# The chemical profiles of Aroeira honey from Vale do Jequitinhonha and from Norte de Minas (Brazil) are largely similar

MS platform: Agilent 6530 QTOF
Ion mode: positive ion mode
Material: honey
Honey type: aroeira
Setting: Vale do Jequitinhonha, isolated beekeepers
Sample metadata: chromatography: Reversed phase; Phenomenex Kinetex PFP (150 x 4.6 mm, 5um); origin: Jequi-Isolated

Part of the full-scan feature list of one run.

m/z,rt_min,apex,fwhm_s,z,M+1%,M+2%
179.071,5.64,1.0e3,8,-,-,-
122.097,5.65,2.9e3,5,-,-,-
393.298,5.65,2.5e3,114,1,27,-
329.172,5.65,2.0e3,21,-,-,-
133.927,5.65,1.7e3,63,-,-,-
109.944,5.65,1.6e3,4,-,-,-
125.927,5.65,1.0e3,4,-,-,-
353.303,5.66,1.5e3,52,-,-,-
118.065,5.66,1.3e3,3,-,-,-
102.944,5.66,1.2e3,38,-,-,-
325.271,5.66,1.1e3,7,-,-,-
116.931,5.67,1.5e3,33,-,-,-
273.184,5.67,1.1e3,8,-,-,-
162.130,5.68,9.6e2,11,-,-,-
240.943,5.69,2.9e3,180,-,-,-
180.103,5.69,2.0e3,6,-,-,-
275.111,5.69,1.0e3,7,-,-,-
310.128,5.69,9.9e2,6,-,-,-
107.069,5.69,9.8e2,8,-,-,-
229.058,5.70,3.6e3,5,-,-,-
320.115,5.70,2.3e3,8,-,-,-
111.043,5.71,1.0e3,4,-,-,-
209.093,5.72,9.6e2,8,-,-,-
393.300,5.73,1.6e3,5,-,-,-
100.933,5.73,1.6e3,19,-,-,-
175.087,5.73,1.3e3,6,-,-,-
193.927,5.73,1.0e3,3,-,-,-
157.077,5.74,1.2e3,5,-,-,-
249.086,5.74,1.0e3,6,-,-,-
158.059,5.74,9.7e2,5,-,-,-
313.182,5.74,9.6e2,8,-,-,-
231.077,5.74,4.0e3,5,-,-,-
130.065,5.74,2.4e3,6,-,-,-
158.061,5.74,1.1e3,7,-,-,-
122.056,5.74,1.0e3,5,-,-,-
203.080,5.76,1.2e3,6,-,-,-
216.980,5.76,9.6e2,23,-,-,-
140.957,5.77,2.0e3,22,-,-,-
265.024,5.77,1.4e3,23,-,-,-
478.389,5.77,1.3e3,6,1,36,-
383.146,5.78,3.4e3,6,1,28,-
132.004,5.78,1.0e3,8,-,-,-
122.053,5.79,1.1e3,8,-,-,-
924.016,5.79,1.0e3,41,-,-,-
152.981,5.80,1.7e3,11,-,-,-
251.167,5.80,1.5e3,16,-,-,-
229.154,5.82,1.3e3,15,-,-,-
134.942,5.83,1.1e3,9,-,-,-
190.122,5.84,1.9e3,5,-,-,-
234.151,5.84,1.8e3,12,-,-,-
193.931,5.84,1.6e3,25,-,-,-
208.133,5.84,1.4e3,4,-,-,-
299.114,5.85,2.1e3,6,-,-,-
316.994,5.85,1.3e3,23,-,-,-
124.043,5.85,1.0e3,4,-,-,-
279.163,5.85,1.5e3,4,-,-,-
441.298,5.85,9.5e2,8,-,-,-
290.116,5.86,2.3e3,5,-,-,-
241.106,5.86,2.2e3,6,-,-,-
109.944,5.86,1.9e3,6,-,-,-
149.062,5.86,1.7e3,6,-,-,-
179.070,5.86,1.1e3,21,-,-,-
104.051,5.86,1.0e3,7,-,-,-
120.906,5.87,1.1e3,4,-,-,-
136.062,5.87,9.6e2,3,-,-,-
233.156,5.88,3.1e3,21,-,-,-
126.969,5.89,9.9e2,17,-,-,-
137.964,5.90,1.3e3,16,-,-,-
322.130,5.91,3.2e3,5,1,26,-
141.959,5.91,1.4e3,19,-,-,-
122.056,5.91,1.2e3,11,-,-,-
265.023,5.91,1.4e3,22,-,-,-
339.155,5.93,2.4e3,6,-,-,-
112.955,5.93,1.9e3,17,-,-,-
124.040,5.93,1.6e3,17,-,-,-
180.040,5.93,1.5e3,4,-,-,-
365.106,5.94,1.5e3,36,-,-,-
132.044,5.94,1.3e3,4,-,-,-
246.089,5.94,1.2e3,2,-,-,-
543.182,5.95,2.3e3,5,1,33,-
124.964,5.95,1.1e3,4,-,-,-
160.076,5.96,3.0e3,6,-,-,-
315.156,5.96,1.6e3,4,-,-,-
380.146,5.96,1.1e3,5,-,-,-
273.184,5.96,1.1e3,16,-,-,-
162.131,5.96,1.4e3,14,-,-,-
351.122,5.96,1.1e3,6,-,-,-
412.218,5.97,1.2e3,12,-,-,-
126.968,5.97,1.1e3,11,-,-,-
297.242,5.98,1.3e3,5,-,-,-
316.996,5.99,1.1e3,15,-,-,-
104.107,5.99,1.1e3,8,-,-,-
218.932,5.99,1.0e3,21,-,-,-
122.968,6.00,2.1e3,8,-,-,-
140.959,6.00,1.7e3,8,-,-,-
251.170,6.01,1.2e3,5,-,-,-
445.797,6.01,1.9e3,103,-,-,-
216.123,6.02,9.6e2,4,-,-,-
112.958,6.03,1.1e3,5,-,-,-
247.143,6.03,1.1e3,5,-,-,-
152.980,6.04,1.5e3,21,-,-,-
174.101,6.04,1.1e3,4,-,-,-
234.907,6.04,9.6e2,6,-,-,-
301.079,6.05,1.0e3,4,-,-,-
207.034,6.05,9.7e2,12,-,-,-
176.090,6.05,9.4e2,6,-,-,-
353.302,6.06,1.3e3,35,-,-,-
266.103,6.07,1.2e3,5,-,-,-
149.060,6.07,1.5e3,4,-,-,-
414.270,6.08,2.0e3,101,-,-,-
441.802,6.08,1.3e3,22,-,-,-
234.149,6.09,1.9e3,38,-,-,-
134.942,6.09,1.0e3,7,-,-,-
158.061,6.10,1.0e3,9,-,-,-
338.343,6.10,9.8e2,18,-,-,-
122.051,6.10,9.7e2,5,-,-,-
309.123,6.12,1.3e3,45,-,-,-
308.113,6.12,2.2e3,5,-,-,-
297.240,6.13,2.4e3,47,-,-,-
122.968,6.13,1.7e3,10,-,-,-
125.927,6.13,1.2e3,3,-,-,-
142.948,6.13,1.1e3,19,-,-,-
154.977,6.14,1.0e3,10,-,-,-
114.066,6.14,9.8e2,19,-,-,-
105.035,6.15,1.3e3,9,-,-,-
309.126,6.16,1.0e3,8,-,-,-
251.170,6.16,9.6e2,5,-,-,-
121.029,6.17,3.4e3,9,-,-,-
109.101,6.17,1.2e3,8,-,-,-
273.182,6.17,1.1e3,10,-,-,-
107.069,6.17,9.8e2,3,-,-,-
490.193,6.18,2.5e3,7,-,-,-
161.060,6.18,2.0e3,43,-,-,-
150.078,6.18,1.4e3,4,-,-,-
282.123,6.18,1.3e3,4,-,-,-
282.119,6.18,1.9e3,4,-,-,-
135.044,6.18,1.8e3,31,-,-,-
140.956,6.18,1.7e3,24,-,-,-
303.145,6.18,1.1e3,8,-,-,-
273.223,6.18,9.8e2,8,-,-,-
207.033,6.18,9.4e2,6,-,-,-
149.056,6.19,2.2e3,4,-,-,-
365.135,6.19,2.2e3,3,1,23,-
315.157,6.19,1.5e3,34,-,-,-
102.945,6.19,1.1e3,14,-,-,-
122.054,6.19,1.1e3,14,-,-,-
347.130,6.19,1.0e3,8,-,-,-
127.073,6.19,9.9e2,29,-,-,-
188.080,6.21,1.7e3,5,-,-,-
382.148,6.21,1.6e3,82,-,-,-
116.931,6.21,1.4e3,27,-,-,-
135.081,6.21,1.0e3,7,-,-,-
188.880,6.22,1.2e3,6,-,-,-
295.166,6.22,1.1e3,4,-,-,-
217.108,6.22,1.1e3,24,-,-,-
245.080,6.22,1.1e3,3,-,-,-
329.173,6.23,1.8e3,10,-,-,-
146.060,6.23,1.2e3,17,-,-,-
170.996,6.23,1.1e3,30,-,-,-
234.908,6.23,1.0e3,8,-,-,-
137.964,6.24,1.1e3,17,-,-,-
250.091,6.24,1.1e3,7,-,-,-
136.062,6.25,2.4e3,9,-,-,-
274.108,6.25,2.3e3,4,-,-,-
174.092,6.25,1.9e3,4,-,-,-
166.087,6.25,1.6e3,5,-,-,-
233.152,6.25,1.5e3,4,-,-,-
107.050,6.25,1.4e3,9,-,-,-
149.062,6.25,1.4e3,4,-,-,-
194.118,6.26,3.0e3,22,-,-,-
351.124,6.26,2.4e3,6,-,-,-
220.097,6.26,2.1e3,6,-,-,-
265.023,6.26,1.3e3,27,-,-,-
330.146,6.26,9.9e2,9,-,-,-
275.111,6.27,1.8e3,4,-,-,-
208.098,6.27,1.2e3,6,-,-,-
159.067,6.27,1.0e3,4,-,-,-
244.096,6.28,1.8e3,5,-,-,-
943.990,6.28,1.1e3,13,-,-,-
207.031,6.28,1.1e3,16,-,-,-
120.908,6.28,9.7e2,8,-,-,-
136.076,6.28,1.9e3,4,-,-,-
112.956,6.28,1.6e3,4,-,-,-
143.072,6.28,1.4e3,4,-,-,-
193.930,6.28,1.3e3,22,-,-,-
119.047,6.28,1.3e3,3,-,-,-
265.127,6.28,1.1e3,7,-,-,-
131.071,6.29,1.4e3,5,-,-,-
153.042,6.30,1.2e3,4,-,-,-
501.159,6.31,3.4e3,7,1,37,-
233.138,6.31,9.7e2,4,-,-,-
323.125,6.32,1.7e3,4,-,-,-
109.945,6.32,1.3e3,5,-,-,-
107.070,6.32,1.2e3,8,-,-,-
142.066,6.32,1.1e3,6,-,-,-
179.118,6.32,1.0e3,7,-,-,-
122.096,6.33,2.9e3,7,-,-,-
393.298,6.33,2.1e3,24,-,-,-
150.113,6.33,1.8e3,18,-,-,-
136.074,6.33,1.3e3,2,-,-,-
124.041,6.33,1.2e3,3,-,-,-
301.189,6.33,1.2e3,5,-,-,-
124.965,6.34,9.9e2,4,-,-,-
152.980,6.34,1.8e3,6,-,-,-
339.155,6.34,1.2e3,4,-,-,-
135.081,6.34,9.5e2,10,-,-,-
154.976,6.37,9.7e2,17,-,-,-
244.942,6.38,2.2e3,46,-,-,-
149.061,6.38,1.5e3,2,-,-,-
223.066,6.38,1.1e3,7,-,-,-
162.090,6.38,9.8e2,2,-,-,-
122.949,6.39,1.1e3,5,-,-,-
138.964,6.39,1.8e3,14,-,-,-
218.931,6.39,9.8e2,4,-,-,-
174.990,6.40,1.3e3,7,-,-,-
163.086,6.41,9.7e2,4,-,-,-
233.140,6.42,1.2e3,5,-,-,-
206.082,6.42,1.0e3,7,-,-,-
216.940,6.42,9.8e2,3,-,-,-
105.034,6.42,9.5e2,12,-,-,-
141.003,6.43,2.2e3,33,-,-,-
229.136,6.43,1.7e3,4,-,-,-
126.967,6.43,1.6e3,9,-,-,-
232.098,6.43,1.4e3,16,-,-,-
279.160,6.43,1.3e3,20,-,-,-
153.139,6.43,1.2e3,6,-,-,-
162.130,6.44,1.6e3,24,-,-,-
175.920,6.44,1.5e3,9,-,-,-
170.997,6.44,1.4e3,11,-,-,-
166.957,6.44,1.2e3,8,-,-,-
382.151,6.44,9.9e2,9,-,-,-
470.160,6.44,9.6e2,3,-,-,-
135.046,6.45,1.2e3,7,-,-,-
122.058,6.45,9.7e2,6,-,-,-
207.030,6.46,1.1e3,10,-,-,-
120.907,6.46,1.0e3,7,-,-,-
146.059,6.47,1.0e3,3,-,-,-
124.039,6.47,1.0e3,10,-,-,-
122.097,6.48,3.4e3,4,-,-,-
114.064,6.48,1.4e3,4,-,-,-
309.124,6.48,1.4e3,8,-,-,-
141.958,6.48,1.2e3,24,-,-,-
222.112,6.49,1.3e3,4,-,-,-
136.077,6.49,1.3e3,4,-,-,-
120.045,6.49,1.1e3,5,-,-,-
122.966,6.50,1.5e3,7,-,-,-
144.103,6.50,1.3e3,8,-,-,-
146.061,6.50,1.1e3,4,-,-,-
333.144,6.50,9.5e2,9,-,-,-
178.123,6.50,2.0e3,17,-,-,-
153.137,6.50,1.1e3,15,-,-,-
652.245,6.51,2.0e3,9,-,-,-
150.093,6.51,1.8e3,4,-,-,-
293.177,6.51,1.4e3,14,-,-,-
405.174,6.51,1.2e3,6,-,-,-
174.091,6.51,9.5e2,5,-,-,-
313.171,6.51,9.4e2,4,-,-,-
190.087,6.52,1.1e3,14,-,-,-
144.080,6.53,2.1e3,13,-,-,-
179.089,6.53,1.9e3,11,-,-,-
132.104,6.53,1.8e3,8,-,-,-
232.096,6.53,1.7e3,9,-,-,-
122.970,6.53,1.5e3,6,-,-,-
228.103,6.53,1.3e3,10,-,-,-
353.304,6.53,1.1e3,5,-,-,-
218.082,6.54,1.6e3,4,-,-,-
274.109,6.55,1.6e3,14,-,-,-
250.106,6.55,1.2e3,12,-,-,-
368.093,6.55,1.1e3,4,-,-,-
284.142,6.55,1.0e3,4,-,-,-
175.921,6.55,9.8e2,6,-,-,-
162.090,6.55,4.0e3,13,1,15,-
127.039,6.55,2.9e3,9,-,-,-
464.063,6.55,2.9e3,13,1,23,-
220.097,6.55,1.7e3,7,-,-,-
331.146,6.55,1.7e3,6,-,-,-
137.964,6.55,1.2e3,12,-,-,-
275.105,6.55,1.1e3,4,-,-,-
217.104,6.56,2.9e3,8,-,-,-
412.091,6.56,1.8e3,8,-,-,-
244.097,6.56,1.5e3,16,-,-,-
143.058,6.56,1.4e3,3,-,-,-
166.961,6.56,1.3e3,8,-,-,-
388.079,6.56,1.3e3,14,-,-,-
546.146,6.56,1.1e3,11,-,-,-
236.091,6.56,9.7e2,4,-,-,-
402.063,6.57,2.1e3,8,1,20,-
276.054,6.57,1.9e3,13,-,-,-
143.060,6.57,1.6e3,15,-,-,-
162.129,6.57,1.5e3,6,-,-,-
248.150,6.57,1.0e3,6,-,-,-
262.107,6.57,1.0e3,5,-,-,-
111.044,6.57,9.5e2,12,-,-,-
280.117,6.58,2.4e3,5,-,-,-
298.129,6.58,1.8e3,7,-,-,-
112.040,6.58,1.2e3,9,-,-,-
135.091,6.59,1.7e3,5,-,-,-
133.084,6.59,1.7e3,13,-,-,-
102.127,6.59,1.4e3,5,-,-,-
709.190,6.60,2.0e3,9,-,-,-
418.037,6.60,2.0e3,9,-,-,-
264.055,6.60,1.6e3,14,-,-,-
373.106,6.60,1.1e3,14,-,-,-
205.036,6.60,1.1e3,4,-,-,-
391.285,6.61,2.5e3,17,1,40,-
163.122,6.61,2.4e3,4,-,-,-
382.058,6.61,1.9e3,12,-,-,-
204.103,6.61,1.7e3,7,-,-,-
553.149,6.61,1.4e3,6,-,-,-
715.198,6.61,1.3e3,10,1,48,-
222.112,6.61,1.2e3,8,-,-,-
539.153,6.61,1.1e3,3,-,-,-
320.113,6.61,1.0e3,6,-,-,-
405.171,6.61,2.7e3,4,-,-,-
532.169,6.61,2.5e3,5,-,-,-
699.232,6.61,2.4e3,10,-,-,-
470.166,6.61,2.3e3,6,1,32,-
528.145,6.61,2.3e3,8,-,-,-
529.152,6.61,2.0e3,5,1,39,-
145.049,6.61,1.4e3,9,-,-,-
266.133,6.61,1.2e3,4,-,-,-
731.168,6.61,1.2e3,12,-,-,-
544.111,6.61,1.2e3,7,-,-,-
333.110,6.61,1.2e3,10,-,-,-
454.171,6.61,1.2e3,9,-,-,-
515.185,6.62,1.9e3,5,1,37,-
391.096,6.62,1.9e3,4,-,-,-
701.217,6.62,1.4e3,5,1,72,-
855.270,6.62,1.3e3,5,1,51,-
202.085,6.62,1.3e3,6,-,-,-
101.039,6.62,1.2e3,5,-,-,-
499.166,6.62,1.1e3,6,-,-,-
339.108,6.62,1.1e3,3,-,-,-
381.051,6.62,9.8e2,12,-,-,-
260.083,6.62,9.7e2,10,-,-,-
286.031,6.62,9.7e2,5,-,-,-
520.203,6.63,3.4e3,3,1,35,-
255.982,6.63,2.8e3,4,-,-,-
387.163,6.63,1.8e3,5,-,-,-
554.150,6.63,1.7e3,6,-,-,-
250.041,6.63,1.7e3,5,-,-,-
679.228,6.63,1.3e3,9,-,-,-
120.758,6.63,1.1e3,7,-,-,-
723.195,6.63,1.1e3,3,-,-,-
549.165,6.63,1.1e3,3,-,-,-
677.240,6.63,1.0e3,7,-,-,-
734.186,6.63,9.6e2,4,1,48,-
753.151,6.63,9.5e2,10,-,-,-
188.068,6.64,3.8e3,5,-,-,-
353.133,6.64,2.8e3,4,-,-,-
385.087,6.64,2.6e3,3,-,-,-
518.211,6.64,2.0e3,3,-,-,-
701.208,6.64,1.9e3,4,1,54,-
117.059,6.64,1.6e3,9,-,-,-
539.159,6.64,1.6e3,4,1,57,-
317.981,6.64,1.5e3,3,-,-,-
339.105,6.64,1.5e3,6,-,-,-
556.173,6.64,1.5e3,3,-,-,-
230.079,6.64,1.2e3,9,-,-,-
467.089,6.64,1.2e3,5,-,-,-
542.187,6.64,1.1e3,3,-,-,-
519.216,6.64,1.1e3,3,-,-,-
292.027,6.64,1.0e3,5,-,-,-
321.100,6.64,1.0e3,5,-,-,-
302.010,6.65,3.7e3,6,-,-,-
569.117,6.65,1.2e3,5,-,-,-
387.083,6.65,1.0e3,5,-,-,-
533.172,6.65,9.7e2,5,-,-,-
299.115,6.66,1.8e3,6,-,-,-
149.096,6.66,1.5e3,5,-,-,-
375.123,6.66,1.4e3,6,-,-,-
279.159,6.66,1.5e3,7,-,-,-
257.980,6.66,1.1e3,5,-,-,-
202.094,6.66,9.8e2,3,-,-,-
121.029,6.67,3.0e3,36,-,-,-
392.096,6.67,1.9e3,6,-,-,-
299.112,6.67,1.9e3,4,-,-,-
474.188,6.67,1.8e3,10,-,-,-
126.002,6.67,1.2e3,4,-,-,-
167.034,6.68,1.3e3,13,-,-,-
433.121,6.68,1.3e3,3,-,-,-
170.995,6.69,9.9e2,5,-,-,-
365.106,6.70,2.6e3,10,-,-,-
401.194,6.70,2.2e3,9,-,-,-
321.135,6.70,2.1e3,4,-,-,-
141.958,6.70,1.4e3,5,-,-,-
140.952,6.70,1.1e3,4,-,-,-
230.129,6.70,9.7e2,4,-,-,-
283.140,6.72,2.3e3,4,-,-,-
203.054,6.72,3.0e3,7,-,-,-
152.981,6.72,1.7e3,8,-,-,-
315.157,6.72,1.5e3,11,-,-,-
202.107,6.74,2.6e3,3,-,-,-
220.118,6.75,4.0e3,5,-,-,-
184.097,6.75,1.7e3,4,-,-,-
325.273,6.75,1.0e3,11,-,-,-
265.025,6.76,1.4e3,12,-,-,-
245.079,6.76,1.0e3,5,-,-,-
273.185,6.77,1.0e3,10,-,-,-
393.204,6.77,1.3e3,4,-,-,-
